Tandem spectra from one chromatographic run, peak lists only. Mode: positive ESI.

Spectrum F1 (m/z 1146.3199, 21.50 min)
269.0596, 13%
341.1105, 14%
355.0995, 28%
429.1916, 53%
445.1129, 15%
503.2254, 11%
577.4734, 7%
651.0131, 6%
740.8303, 5%
818.6903, 7%
889.2286, 11%
989.0008, 5%
1027.9008, 11%
1085.7795, 6%
1095.5731, 6%
1109.8784, 22%
1111.2722, 100%
1128.8252, 14%

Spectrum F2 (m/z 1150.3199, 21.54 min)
268.8949, 32%
270.9998, 32%
341.1999, 24%
355.1910, 19%
357.0864, 15%
360.0201, 16%
372.2323, 29%
431.0031, 30%
432.0338, 20%
506.2090, 25%
814.5593, 13%
816.0380, 27%
822.7884, 12%
1065.5918, 35%
1067.9862, 25%
1092.8124, 22%
1099.2012, 18%
1115.1710, 100%

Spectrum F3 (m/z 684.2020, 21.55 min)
147.0656, 9%
149.0449, 24%
207.0323, 10%
221.0844, 44%
223.0638, 6%
225.0429, 23%
239.0951, 10%
266.9991, 10%
281.0513, 18%
285.0099, 14%
299.0617, 10%
341.0180, 100%
355.0700, 59%
359.0285, 59%
400.9847, 16%
418.9955, 4%
429.0889, 36%
475.0039, 7%

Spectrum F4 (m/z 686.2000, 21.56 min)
149.0447, 48%
221.0843, 64%
222.0847, 20%
223.0797, 22%
225.0428, 35%
281.0511, 22%
341.0176, 100%
342.0182, 58%
343.0157, 96%
355.0696, 57%
356.0707, 37%
357.0675, 63%
359.0283, 57%
360.0290, 30%
361.0262, 57%
429.0881, 23%
430.0890, 22%
431.0869, 44%

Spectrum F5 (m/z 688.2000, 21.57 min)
149.0449, 40%
221.0844, 44%
223.0805, 30%
225.0434, 24%
341.0180, 39%
342.0183, 43%
343.0158, 100%
344.0161, 43%
345.0138, 34%
355.0699, 21%
356.0708, 23%
357.0681, 64%
358.0687, 29%
359.0360, 24%
360.0292, 25%
361.0265, 61%
362.0262, 32%
431.0875, 32%

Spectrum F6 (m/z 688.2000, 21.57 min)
341.0363, 5%
342.0132, 5%
342.9924, 14%
343.9844, 6%
345.0720, 5%
355.0849, 7%
356.0926, 8%
357.0467, 23%
358.0833, 11%
359.0622, 11%
429.0905, 17%
430.1078, 32%
431.0983, 100%
432.0609, 63%
433.0322, 80%

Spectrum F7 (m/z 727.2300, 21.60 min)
309.1802, 40%
356.0071, 39%
485.5060, 13%
496.4597, 16%
504.3770, 14%
516.4835, 21%
551.5643, 20%
581.8716, 16%
593.4836, 34%
597.5405, 12%
613.8851, 21%
637.2121, 31%
683.6157, 36%
684.6166, 14%
698.7021, 47%
708.5673, 14%
710.3541, 100%
711.0074, 19%

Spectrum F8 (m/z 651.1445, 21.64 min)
221.1157, 92%
281.0206, 18%
295.1875, 30%
328.8954, 13%
355.1266, 94%
429.0751, 58%
469.5151, 15%
489.1001, 100%
537.2555, 13%
563.1126, 15%
591.2561, 18%
593.2679, 36%
606.7391, 13%
608.7051, 20%
615.4046, 26%
632.4372, 25%
633.3365, 42%
649.5187, 13%

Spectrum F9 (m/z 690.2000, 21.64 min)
149.0447, 32%
151.0415, 29%
221.0842, 27%
223.0806, 56%
227.0393, 28%
283.0490, 24%
342.0182, 24%
343.0152, 90%
344.0155, 76%
345.0131, 100%
346.0133, 36%
357.0676, 48%
358.0681, 45%
359.0645, 53%
361.0269, 52%
362.0262, 45%
363.0244, 59%
433.0844, 40%

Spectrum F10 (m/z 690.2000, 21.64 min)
343.0419, 10%
344.0647, 7%
345.0393, 10%
346.0182, 3%
347.1231, 4%
357.0943, 13%
358.1323, 12%
359.1533, 14%
360.1523, 4%
361.1523, 6%
429.2603, 4%
430.1099, 11%
431.1078, 42%
432.1288, 48%
433.0963, 100%
434.0988, 48%
435.0886, 50%
673.3320, 4%

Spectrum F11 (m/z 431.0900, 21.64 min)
147.0655, 11%
149.0448, 27%
151.0416, 10%
225.0433, 4%
326.9834, 6%
341.0175, 19%
342.0183, 17%
343.0155, 100%
359.0289, 10%
360.0289, 10%
361.0262, 63%
431.0871, 8%

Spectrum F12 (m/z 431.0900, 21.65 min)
341.0152, 17%
342.0404, 17%
343.0260, 100%
361.0115, 14%

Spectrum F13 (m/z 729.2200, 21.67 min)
94.9245, 12%
142.1769, 10%
218.7530, 12%
230.7551, 10%
236.9382, 13%
339.2893, 100%
340.2930, 39%
343.0462, 12%
390.2806, 23%
398.7869, 13%
402.3130, 13%
410.0555, 11%
440.8117, 11%
465.0424, 14%
545.0497, 14%
695.8230, 15%

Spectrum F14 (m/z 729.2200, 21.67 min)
339.3821, 18%
390.3092, 100%
391.3853, 22%
392.3865, 3%
565.5907, 6%
710.6483, 9%
711.6344, 14%
712.6998, 8%

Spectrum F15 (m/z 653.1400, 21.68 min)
221.2098, 17%
295.1959, 27%
357.0601, 22%
369.3769, 21%
491.0900, 34%
517.0656, 13%
523.5216, 26%
535.1846, 29%
565.3163, 15%
587.6865, 14%
593.3630, 14%
595.4114, 18%
597.3328, 15%
617.4956, 29%
624.7198, 14%
634.8774, 38%
635.6476, 100%
636.4786, 20%

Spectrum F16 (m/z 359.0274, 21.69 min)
181.0221, 9%
201.2008, 12%
221.1819, 9%
244.0898, 9%
268.0925, 13%
269.0023, 57%
270.0488, 46%
271.1478, 32%
275.9420, 12%
287.1084, 18%
287.9440, 14%
289.0208, 16%
297.3427, 21%
301.2097, 20%
303.1122, 13%
341.1619, 100%
342.2529, 36%
343.2530, 14%

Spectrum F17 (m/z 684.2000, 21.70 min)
147.0655, 9%
149.0447, 25%
207.0322, 10%
221.0842, 46%
223.0636, 7%
225.0428, 24%
239.0949, 10%
266.9988, 10%
281.0511, 19%
285.0096, 14%
299.0613, 10%
341.0177, 100%
355.0697, 63%
359.0282, 60%
400.9843, 16%
418.9948, 4%
429.0886, 34%
475.0033, 7%

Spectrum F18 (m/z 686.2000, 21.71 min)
149.0447, 46%
207.0325, 16%
221.0842, 55%
222.0852, 17%
223.0791, 18%
225.0428, 31%
281.0515, 17%
341.0177, 90%
342.0182, 51%
343.0155, 100%
355.0697, 48%
356.0701, 24%
357.0675, 58%
359.0281, 51%
360.0283, 28%
361.0265, 55%
429.0892, 20%
431.0858, 47%

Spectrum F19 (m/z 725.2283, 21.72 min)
311.3513, 6%
544.6404, 7%
545.7493, 9%
563.0418, 10%
579.5670, 10%
601.5889, 100%
609.5120, 5%
665.4202, 3%
681.6001, 12%
682.6193, 8%
697.6714, 4%
707.6190, 17%
708.5162, 8%

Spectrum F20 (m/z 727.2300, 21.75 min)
250.9959, 5%
281.9158, 5%
311.3467, 9%
453.3646, 5%
505.4200, 4%
580.4825, 12%
590.9304, 4%
601.6732, 10%
602.5165, 100%
603.4929, 42%
604.2050, 4%
668.8344, 4%
669.5941, 6%
683.5132, 5%
698.6067, 13%
709.4866, 12%
710.6973, 14%
713.8712, 4%

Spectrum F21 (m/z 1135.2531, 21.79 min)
726.7359, 23%
784.7878, 100%
785.6760, 46%
822.1533, 79%
852.6761, 21%
921.3027, 33%
962.4333, 37%
993.5651, 32%
1002.7664, 30%
1011.3096, 30%
1016.7235, 44%
1047.7097, 26%
1052.1906, 21%
1078.0985, 32%
1079.9357, 29%
1083.3557, 42%
1091.1024, 22%
1117.9935, 34%

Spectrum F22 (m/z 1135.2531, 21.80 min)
726.4763, 70%
785.7555, 100%
786.6301, 46%
787.5809, 38%
810.5720, 27%
850.4958, 37%
885.4230, 28%
994.2185, 36%
1007.9749, 35%
1009.2208, 62%
1010.2651, 73%
1069.3011, 32%
1076.7531, 28%
1077.4448, 32%
1092.1388, 30%
1095.9746, 58%
1097.6790, 39%
1117.7010, 45%

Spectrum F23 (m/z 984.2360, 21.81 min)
149.0443, 20%
223.0638, 18%
225.0428, 23%
266.9984, 25%
281.0508, 48%
282.0520, 16%
285.0093, 39%
287.0049, 13%
299.0606, 36%
341.0175, 43%
342.0187, 20%
343.0144, 22%
355.0699, 100%
356.0705, 47%
357.0674, 44%
359.0287, 33%
360.0306, 16%
361.0304, 13%

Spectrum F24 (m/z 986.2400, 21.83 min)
355.0995, 32%
356.1354, 30%
357.1077, 37%
371.1176, 29%
373.1035, 33%
429.1527, 25%
447.1307, 38%
506.1785, 21%
810.7230, 57%
869.7956, 30%
870.6279, 22%
878.2659, 29%
879.1183, 75%
928.5977, 54%
935.1082, 100%
951.1173, 70%
967.9969, 27%
969.0908, 37%

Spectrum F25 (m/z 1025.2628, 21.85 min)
769.6241, 35%
770.5942, 96%
771.5707, 100%
784.7060, 50%
785.6466, 47%
807.3232, 25%
810.7553, 88%
811.7700, 79%
812.7324, 28%
895.8443, 31%
921.4667, 28%
939.6518, 32%
940.6190, 67%
965.6804, 49%
966.6934, 71%
1006.2988, 44%
1007.5502, 45%
1009.2333, 33%

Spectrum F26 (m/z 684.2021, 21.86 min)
147.0655, 10%
149.0448, 28%
207.0323, 11%
221.0843, 45%
223.0635, 7%
225.0428, 24%
239.0950, 11%
266.9989, 9%
281.0511, 18%
285.0096, 16%
299.0616, 10%
341.0178, 100%
355.0697, 62%
359.0284, 61%
400.9844, 16%
418.9954, 4%
429.0887, 35%
475.0029, 6%

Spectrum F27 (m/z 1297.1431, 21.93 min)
1175.1155, 14%
1249.1511, 22%
1263.0522, 100%
1263.8489, 6%
1265.1108, 17%
1281.2834, 5%

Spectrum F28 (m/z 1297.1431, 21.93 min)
1174.0626, 18%
1190.2336, 3%
1248.0123, 23%
1262.0775, 100%
1263.1072, 3%
1264.0725, 15%
1279.9760, 6%

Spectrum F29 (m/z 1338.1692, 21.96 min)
641.5242, 53%
789.7250, 46%
811.8094, 78%
814.7245, 100%
862.4646, 42%
961.5393, 56%
989.9620, 49%
1042.2417, 43%
1073.3007, 62%
1109.8892, 53%
1177.1754, 38%
1249.8947, 68%
1250.7998, 78%
1280.2081, 75%
1280.9022, 47%
1281.6965, 72%
1316.9755, 55%
1323.5950, 92%

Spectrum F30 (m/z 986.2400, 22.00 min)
810.6352, 3%
846.1155, 4%
847.1138, 20%
861.0063, 22%
862.4586, 4%
863.2453, 15%
877.5922, 12%
879.0626, 100%
928.6385, 5%

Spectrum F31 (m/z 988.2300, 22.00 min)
732.5702, 5%
761.1276, 5%
810.7325, 7%
811.7567, 9%
848.2781, 7%
849.1251, 19%
862.3889, 8%
863.2614, 33%
864.4252, 9%
865.2226, 15%
878.4728, 6%
879.1720, 13%
880.2167, 28%
881.1849, 100%
911.6875, 5%
921.7538, 5%
929.5768, 12%
970.9782, 8%

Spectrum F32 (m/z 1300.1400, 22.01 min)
1176.3206, 5%
1177.1620, 12%
1251.0699, 22%
1265.0172, 100%
1267.0690, 14%
1282.9807, 5%

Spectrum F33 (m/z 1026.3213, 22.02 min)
147.0656, 7%
149.0448, 23%
207.0326, 9%
221.0846, 15%
223.0639, 14%
225.0427, 19%
251.0959, 5%
266.9993, 30%
281.0512, 51%
285.0098, 45%
299.0614, 26%
324.9851, 5%
341.0179, 69%
355.0698, 100%
359.0291, 39%
371.1007, 5%
415.0370, 9%
429.0883, 12%

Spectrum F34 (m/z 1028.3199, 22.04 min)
281.0485, 22%
282.2165, 7%
283.0250, 6%
299.1537, 7%
341.0749, 8%
355.0230, 31%
356.1160, 12%
357.1548, 12%
371.1360, 7%
429.0919, 46%
430.0741, 26%
431.0770, 31%
503.0721, 43%
504.0923, 25%
505.0620, 37%
963.7142, 7%
964.5851, 39%
965.2525, 100%

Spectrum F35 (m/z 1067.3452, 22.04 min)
603.2637, 47%
629.6977, 45%
683.0995, 20%
770.4211, 38%
774.4652, 38%
810.2043, 32%
845.2155, 22%
857.4208, 18%
905.3685, 23%
917.4291, 50%
955.6689, 28%
964.5391, 24%
979.3284, 43%
991.7968, 100%
1007.1434, 35%
1017.7225, 23%
1029.2987, 17%
1048.7089, 65%

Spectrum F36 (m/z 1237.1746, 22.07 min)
1027.1212, 5%
1100.1472, 6%
1101.1804, 28%
1115.2444, 15%
1189.0634, 100%
1203.1028, 60%
1204.0135, 5%
1205.1016, 26%
1221.1703, 19%

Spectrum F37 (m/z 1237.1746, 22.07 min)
1026.1720, 4%
1099.1581, 5%
1100.1464, 30%
1114.1136, 18%
1188.0549, 100%
1202.0709, 67%
1203.5037, 8%
1204.2090, 23%
1220.1613, 19%

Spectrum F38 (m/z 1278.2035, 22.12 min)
459.0980, 26%
807.7136, 27%
808.8328, 33%
833.7770, 17%
1030.6118, 39%
1081.1064, 24%
1091.0403, 17%
1133.7532, 28%
1151.7822, 19%
1161.9061, 15%
1190.8695, 41%
1194.1403, 100%
1194.8003, 19%
1203.8286, 48%
1215.6949, 16%
1220.7849, 30%
1221.4110, 26%
1240.5271, 23%

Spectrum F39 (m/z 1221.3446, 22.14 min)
267.1259, 4%
281.0663, 13%
341.0856, 5%
343.0356, 5%
355.1478, 27%
356.0746, 7%
356.9688, 9%
371.1882, 6%
429.1109, 27%
430.1779, 10%
431.0999, 12%
503.0683, 17%
504.1624, 7%
505.1146, 11%
1171.2385, 5%
1185.5509, 9%
1186.5752, 49%
1187.2434, 100%

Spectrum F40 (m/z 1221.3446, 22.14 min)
281.0906, 12%
341.0172, 6%
354.9789, 22%
355.9862, 9%
371.1718, 4%
372.2075, 4%
429.0872, 36%
430.1276, 12%
445.0823, 7%
446.2308, 5%
503.2241, 21%
504.1179, 8%
578.1149, 3%
726.2109, 5%
1169.5352, 3%
1170.3228, 5%
1184.5630, 17%
1186.0988, 100%

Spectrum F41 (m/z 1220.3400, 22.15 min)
267.0441, 4%
281.0510, 21%
324.9883, 5%
327.0192, 4%
341.0374, 12%
355.0680, 53%
358.9844, 4%
371.1272, 9%
429.0860, 60%
445.1466, 16%
503.1448, 47%
577.1281, 7%
651.3521, 5%
947.3201, 5%
1160.5096, 6%
1183.1118, 7%
1184.5112, 54%
1185.4231, 100%

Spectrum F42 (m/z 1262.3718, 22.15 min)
365.0108, 7%
375.1014, 7%
453.3412, 8%
677.3630, 5%
763.5408, 10%
953.0992, 17%
965.3525, 8%
1003.6146, 7%
1008.3674, 5%
1085.1637, 7%
1087.1780, 6%
1099.1436, 4%
1100.1204, 9%
1101.1094, 26%
1159.1615, 14%
1167.6278, 5%
1175.0596, 100%
1246.4529, 5%

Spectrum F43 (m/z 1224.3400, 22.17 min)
355.0937, 11%
356.3352, 10%
357.0184, 28%
358.1504, 6%
372.1614, 4%
429.2216, 13%
430.1212, 9%
431.1314, 16%
432.0371, 8%
447.0887, 6%
503.1418, 7%
504.1590, 7%
505.1443, 5%
506.1224, 4%
506.9889, 7%
1173.0754, 6%
1188.1000, 40%
1189.2446, 100%

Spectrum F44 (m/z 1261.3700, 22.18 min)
487.2388, 6%
817.1127, 8%
877.0992, 8%
965.0766, 6%
996.8817, 9%
1039.0389, 15%
1085.1892, 15%
1095.1747, 4%
1099.1632, 6%
1119.4983, 9%
1122.8674, 6%
1159.8625, 6%
1172.9897, 100%
1176.4812, 6%
1201.3313, 11%
1202.8575, 11%
1209.7471, 7%
1212.8574, 6%

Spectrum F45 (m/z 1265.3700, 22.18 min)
525.1173, 10%
745.0289, 30%
749.6924, 17%
912.2708, 5%
913.3713, 11%
955.1684, 17%
1099.9260, 14%
1117.5131, 15%
1176.1809, 26%
1177.1024, 100%
1207.2532, 11%
1248.8921, 39%

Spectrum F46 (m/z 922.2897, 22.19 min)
147.0656, 5%
149.0448, 12%
207.0320, 3%
221.0853, 4%
223.0638, 11%
225.0427, 9%
266.9993, 21%
281.0513, 36%
285.0099, 32%
299.0616, 20%
341.0180, 49%
355.0699, 100%
359.0287, 23%
371.1018, 4%
415.0388, 4%
429.0888, 9%

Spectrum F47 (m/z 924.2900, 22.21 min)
149.0450, 17%
223.0639, 14%
266.9995, 26%
281.0507, 47%
282.0504, 15%
283.0468, 12%
285.0094, 36%
299.0615, 25%
341.0178, 44%
342.0177, 23%
343.0168, 29%
355.0699, 100%
356.0701, 44%
357.0675, 51%
359.0279, 26%
360.0296, 15%
361.0282, 14%
429.0947, 12%

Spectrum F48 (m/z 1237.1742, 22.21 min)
1027.0682, 5%
1100.1787, 5%
1101.1130, 28%
1113.9592, 5%
1115.1379, 27%
1130.0375, 10%
1131.0691, 62%
1188.9584, 100%
1203.0518, 45%
1204.9951, 20%
1220.9482, 51%

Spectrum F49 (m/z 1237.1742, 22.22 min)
1025.3096, 4%
1026.1000, 6%
1099.0947, 9%
1100.0626, 36%
1113.3934, 7%
1114.0776, 30%
1129.2069, 16%
1130.1008, 62%
1187.4502, 17%
1188.0892, 100%
1202.0334, 47%
1203.0717, 3%
1204.1449, 28%
1219.9880, 53%

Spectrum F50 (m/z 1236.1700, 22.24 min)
965.0782, 4%
1011.0674, 4%
1025.1426, 9%
1099.0714, 31%
1113.1129, 42%
1129.1125, 99%
1186.5084, 16%
1187.1704, 100%
1188.0697, 4%
1201.0654, 54%
1202.5018, 6%
1203.2288, 19%
1217.6938, 5%
1219.0801, 49%

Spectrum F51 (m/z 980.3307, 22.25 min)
120.9659, 10%
149.0447, 20%
207.0322, 7%
221.0842, 13%
223.0636, 13%
225.0426, 14%
266.9990, 24%
281.0511, 41%
285.0098, 35%
299.0616, 22%
341.0179, 57%
355.0697, 100%
359.0284, 33%
374.2063, 11%
415.0368, 7%
429.0887, 12%
629.4904, 14%
727.4684, 11%

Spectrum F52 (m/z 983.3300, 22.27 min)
281.0742, 7%
341.1456, 7%
355.0730, 29%
356.0315, 24%
357.0346, 21%
358.1930, 13%
371.1040, 7%
429.0847, 39%
430.0750, 50%
431.0559, 42%
432.0725, 28%
446.1006, 7%
505.1102, 7%
506.1369, 6%
729.5674, 7%
890.4044, 12%
891.4229, 38%
892.2123, 100%

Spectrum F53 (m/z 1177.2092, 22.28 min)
879.0460, 4%
952.8683, 4%
967.1581, 13%
1039.3929, 3%
1040.2004, 7%
1041.2379, 58%
1055.1050, 29%
1071.1562, 12%
1128.3466, 11%
1129.1781, 100%
1143.2754, 15%
1144.2183, 7%
1145.2917, 28%
1160.5587, 9%
1161.2319, 47%

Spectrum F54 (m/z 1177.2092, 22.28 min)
951.7958, 7%
966.0739, 10%
1038.9630, 6%
1040.0503, 29%
1053.0963, 5%
1054.0442, 28%
1069.4160, 5%
1070.1489, 13%
1127.4058, 23%
1128.0924, 100%
1142.0199, 5%
1143.2833, 6%
1144.0684, 32%
1159.8784, 57%
1160.7115, 4%

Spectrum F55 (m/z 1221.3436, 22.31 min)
341.2921, 10%
355.0515, 28%
356.0245, 15%
357.1590, 5%
415.1018, 10%
429.1038, 26%
431.0326, 13%
445.2791, 9%
503.1384, 12%
504.1072, 10%
577.3911, 9%
743.2888, 4%
963.9709, 9%
965.3530, 9%
1138.0353, 7%
1164.4573, 13%
1185.9805, 15%
1187.2919, 100%

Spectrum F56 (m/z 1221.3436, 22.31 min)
267.9341, 7%
281.0374, 15%
342.0097, 17%
355.1450, 13%
370.9548, 5%
429.0882, 73%
430.1569, 11%
502.3717, 16%
503.3124, 8%
725.1008, 13%
948.2948, 6%
999.2903, 7%
1160.7749, 7%
1163.1493, 7%
1170.5061, 14%
1184.7104, 28%
1186.1821, 100%
1205.0048, 6%

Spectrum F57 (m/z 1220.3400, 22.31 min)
299.1272, 4%
322.9444, 4%
325.0548, 5%
340.9555, 12%
355.0974, 28%
429.1263, 34%
503.0817, 13%
577.2184, 13%
872.7261, 5%
947.1359, 16%
1104.8870, 5%
1164.7385, 5%
1168.6149, 5%
1169.3552, 6%
1170.9971, 5%
1183.8580, 19%
1185.2224, 100%
1202.8209, 5%

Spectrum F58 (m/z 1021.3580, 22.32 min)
588.6149, 36%
663.7200, 37%
711.7866, 34%
722.9400, 49%
739.5393, 36%
768.4395, 39%
826.0324, 34%
904.2695, 49%
907.5607, 35%
916.4154, 45%
931.7703, 52%
935.4767, 49%
961.1455, 100%
962.9111, 60%
985.7968, 82%
1003.7864, 49%
1004.7271, 89%
1006.4311, 85%

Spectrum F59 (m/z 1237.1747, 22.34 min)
967.2172, 3%
1027.0496, 9%
1100.3694, 14%
1101.1322, 35%
1114.2039, 3%
1115.1628, 19%
1117.1899, 4%
1130.3214, 6%
1131.1272, 20%
1189.0836, 100%
1189.7795, 3%
1203.1664, 42%
1204.5604, 4%
1205.1926, 24%
1219.8544, 4%
1221.1167, 74%

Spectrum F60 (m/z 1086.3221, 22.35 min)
281.0981, 68%
282.1166, 51%
341.0858, 76%
356.1478, 57%
430.2396, 41%
502.7205, 67%
503.4097, 53%
670.1306, 39%
684.7161, 54%
720.3958, 35%
865.3082, 39%
999.0913, 78%
1002.6791, 100%
1027.9916, 31%
1029.8843, 85%
1037.6844, 42%
1038.4755, 42%
1071.1555, 90%

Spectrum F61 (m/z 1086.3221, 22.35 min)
355.2251, 94%
429.1242, 28%
577.1738, 33%
609.8344, 35%
698.4855, 35%
774.6997, 37%
799.6006, 29%
982.0063, 38%
998.0240, 58%
1001.4727, 36%
1028.6665, 100%
1037.2993, 74%
1050.4252, 37%
1051.3752, 44%
1053.0712, 44%
1055.8950, 27%
1069.0757, 48%
1070.0232, 27%

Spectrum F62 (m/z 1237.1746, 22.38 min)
1012.1186, 4%
1025.2185, 4%
1026.1106, 7%
1099.2627, 11%
1100.0615, 52%
1113.0374, 7%
1114.1584, 40%
1129.5063, 5%
1130.2737, 11%
1187.5239, 14%
1188.1698, 100%
1201.7357, 16%
1202.3741, 43%
1204.0476, 46%
1219.4631, 24%
1220.2076, 74%
1220.9324, 3%

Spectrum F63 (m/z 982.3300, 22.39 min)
281.1521, 6%
341.1233, 7%
355.0587, 31%
356.0518, 9%
357.0564, 18%
371.1166, 9%
374.3111, 6%
429.0640, 43%
430.0931, 23%
431.1193, 31%
445.1220, 7%
579.1422, 4%
653.1046, 5%
728.4753, 8%
729.5248, 78%
889.3035, 6%
891.0727, 100%
894.0822, 5%

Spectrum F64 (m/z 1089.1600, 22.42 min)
968.0270, 10%
973.5804, 4%
1003.3385, 4%
1040.3334, 3%
1054.3622, 5%
1055.4835, 17%
1056.1533, 72%
1071.9580, 100%
1072.9611, 3%

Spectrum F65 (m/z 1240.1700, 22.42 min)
1028.1476, 3%
1029.0746, 10%
1100.9949, 7%
1102.3049, 15%
1103.0907, 45%
1116.5184, 14%
1117.2611, 31%
1118.9832, 7%
1133.1838, 15%
1190.2786, 18%
1191.2239, 100%
1204.4211, 11%
1205.1975, 51%
1206.0388, 8%
1207.1129, 91%
1207.9945, 5%
1222.1444, 9%
1223.2061, 100%

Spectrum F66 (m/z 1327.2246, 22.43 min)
1023.5670, 5%
1085.3737, 7%
1100.0786, 5%
1101.1626, 18%
1115.1135, 17%
1130.6129, 5%
1174.1503, 9%
1175.0997, 14%
1189.1377, 55%
1203.1548, 21%
1205.2126, 25%
1220.4817, 7%
1221.1038, 22%
1221.8705, 7%
1263.0311, 9%
1277.1254, 100%
1292.4325, 18%
1293.2871, 69%

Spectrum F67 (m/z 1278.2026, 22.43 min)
449.2951, 30%
540.2081, 37%
657.1819, 47%
800.3530, 28%
821.7648, 29%
833.3547, 30%
893.1948, 47%
952.8550, 46%
1190.7754, 100%
1191.4685, 55%
1196.6993, 63%
1218.6760, 38%
1221.1881, 46%
1223.3723, 73%
1231.8494, 38%
1260.9009, 33%
1261.5509, 58%
1262.1863, 36%

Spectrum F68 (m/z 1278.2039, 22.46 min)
880.2667, 17%
915.3580, 18%
962.8716, 15%
1025.4683, 19%
1027.0021, 17%
1050.6353, 18%
1054.5197, 19%
1101.9073, 35%
1115.2817, 16%
1188.0094, 30%
1189.8639, 100%
1190.4766, 15%
1193.4667, 16%
1195.8994, 15%
1220.0114, 41%
1241.5171, 30%
1246.7319, 14%
1260.0353, 32%

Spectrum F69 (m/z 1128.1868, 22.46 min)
505.2580, 39%
510.3632, 31%
623.1139, 20%
626.6799, 27%
822.8035, 31%
844.2925, 24%
967.0450, 19%
989.5476, 28%
1012.8986, 51%
1040.3762, 31%
1041.2798, 100%
1044.6078, 22%
1057.5104, 23%
1066.7080, 19%
1070.7339, 30%
1083.2167, 22%
1086.0652, 38%
1110.7827, 35%

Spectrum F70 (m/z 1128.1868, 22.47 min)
248.9086, 9%
509.0585, 34%
729.1130, 8%
736.4778, 10%
817.9673, 9%
952.0504, 8%
966.1436, 48%
1027.8036, 14%
1040.1772, 100%
1068.2462, 23%
1069.6306, 9%
1075.8329, 29%
1084.2546, 12%
1092.6373, 9%
1108.7975, 14%
1109.9028, 12%
1110.8152, 10%
1112.7999, 14%

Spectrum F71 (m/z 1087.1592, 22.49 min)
958.3804, 4%
967.1802, 14%
1011.8567, 3%
1030.9268, 6%
1055.1072, 86%
1071.0763, 100%
1072.5148, 5%
1078.4308, 3%

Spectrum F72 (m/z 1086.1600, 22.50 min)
964.9888, 8%
998.1014, 5%
1053.0205, 80%
1054.0563, 4%
1069.0020, 100%
1070.0128, 3%

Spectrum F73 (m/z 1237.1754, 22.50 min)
822.6652, 4%
834.0745, 4%
894.1700, 5%
968.2645, 3%
1014.0989, 4%
1028.2203, 11%
1101.8784, 31%
1102.6671, 3%
1115.2461, 6%
1116.1449, 35%
1145.4340, 3%
1189.4066, 14%
1190.1575, 65%
1202.6136, 6%
1204.2498, 18%
1205.4630, 24%
1206.1805, 100%
1222.0780, 62%

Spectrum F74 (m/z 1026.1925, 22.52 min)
147.0656, 35%
149.0448, 85%
221.0845, 59%
225.0431, 21%
281.0516, 25%
400.9843, 23%
401.9859, 15%
460.9508, 31%
461.9518, 22%
534.9698, 26%
535.9694, 27%
594.9376, 38%
595.9373, 43%
654.9056, 23%
655.9045, 26%
728.9233, 58%
729.9235, 100%
743.9761, 23%

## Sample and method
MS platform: LTQ Velos ETD
Run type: pooled QC
Method: LC-MS/MS lipidomics, positive mode
Project: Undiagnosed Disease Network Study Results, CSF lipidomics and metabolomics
